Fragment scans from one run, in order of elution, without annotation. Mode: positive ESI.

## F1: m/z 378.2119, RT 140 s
99.0872 62
101.0954 23
111.1369 30
113.0803 44
115.0666 52
121.0770 12
123.0937 23
125.1435 10
141.0595 31
157.1202 44
231.2338 14
248.0608 45
313.3859 11
318.3448 10
343.3298 11
359.2366 20
360.3186 100
361.2063 73

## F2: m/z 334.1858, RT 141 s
99.0640 31
101.0697 42
109.0632 28
111.1117 14
113.1204 41
115.1309 20
123.1250 23
141.1566 12
149.0541 19
157.1104 21
159.1138 11
167.0988 19
169.1725 50
204.2588 14
288.2804 12
299.2799 22
316.2604 99
317.2187 100

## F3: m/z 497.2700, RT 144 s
123.0687 10
253.1774 14
267.1666 10
295.1709 13
309.2673 17
323.2984 10
351.2064 10
367.3039 31
409.1740 21
423.3712 13
437.3810 16
439.3626 11
441.1056 25
451.3614 17
461.3549 12
478.4940 17
479.3657 100
480.3545 15

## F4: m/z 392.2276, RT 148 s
97.1226 19
99.1178 20
111.1233 10
113.1482 24
115.0994 11
127.0714 9
153.0962 9
157.1020 17
262.1656 9
329.1346 9
332.3091 13
337.0302 100
345.3839 7
356.1743 8
357.2433 31
374.3622 80
375.2314 69
384.4211 12

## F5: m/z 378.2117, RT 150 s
85.1055 21
95.1150 16
97.0724 52
101.0992 44
111.1398 29
113.0909 41
115.1577 56
125.1167 13
137.1675 15
142.1389 17
155.0863 24
157.0649 50
159.0713 13
231.1215 15
248.2082 62
343.2446 17
360.3328 100
361.3088 52

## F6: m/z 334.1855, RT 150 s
99.1215 24
101.1119 28
109.0256 18
111.0668 11
113.0756 21
115.0765 16
131.0657 7
141.1312 13
149.1734 27
167.1218 30
169.0190 23
171.1111 40
204.1722 13
274.2328 8
299.2057 26
302.1907 9
316.2722 35
317.1230 100

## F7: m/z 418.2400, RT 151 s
97.0314 7
99.0907 15
109.0417 5
113.0849 7
115.1292 5
123.0956 11
139.1377 4
141.1603 6
153.1609 5
155.1921 5
157.1060 13
288.1353 6
341.2356 17
351.3117 6
358.2608 6
367.3068 7
383.2073 32
401.2078 100

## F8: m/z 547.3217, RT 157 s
133.1378 14
265.2245 11
303.1980 15
309.0049 11
311.3359 25
329.2683 12
343.0441 14
417.1422 48
449.1365 11
459.4902 22
473.3318 13
485.2437 13
487.3214 34
489.3126 16
503.3597 21
512.3483 21
529.2294 100
530.2963 54

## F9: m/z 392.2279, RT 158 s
99.1118 26
111.0953 15
113.1054 22
115.1429 13
123.1311 12
149.0020 16
157.1459 14
169.1332 14
262.2008 13
329.2337 15
332.2785 16
334.2709 19
335.2397 12
337.0748 27
357.2237 46
373.4285 22
374.3534 100
375.2943 96

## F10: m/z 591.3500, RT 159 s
329.2745 25
331.2034 22
361.2684 27
405.2947 29
419.3140 33
433.3712 26
461.2798 94
477.3622 24
491.4143 24
493.1268 23
503.4528 39
509.1760 42
531.3202 58
533.2355 38
547.3018 23
572.7767 23
573.5148 100
574.4528 55

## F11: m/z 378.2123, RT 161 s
94.9965 27
97.1055 71
99.0630 94
101.1280 45
113.1188 34
115.1314 62
123.1223 41
141.1586 54
157.1770 47
187.0758 18
191.2404 21
193.1575 19
248.2026 57
318.2718 28
343.1790 38
359.4161 30
360.2598 84
361.2546 100

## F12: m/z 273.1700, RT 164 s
129.1458 9
133.1182 5
167.1148 7
169.0977 6
173.1088 42
185.1921 9
191.1134 17
199.2549 9
213.1985 46
215.1707 31
227.2270 17
231.2285 9
237.1984 6
241.1937 15
243.0052 5
245.2726 16
255.0931 100
256.1729 30

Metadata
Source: Homo sapiens
Instrument: LTQ Orbitrap Velos
Method: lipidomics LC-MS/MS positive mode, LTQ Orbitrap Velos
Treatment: mock infection (no virus)
Time: 72 h
Extract: chloroform/methanol lipid phase (MPLEx)
Material: hepatocarcinoma cell line cells
Title: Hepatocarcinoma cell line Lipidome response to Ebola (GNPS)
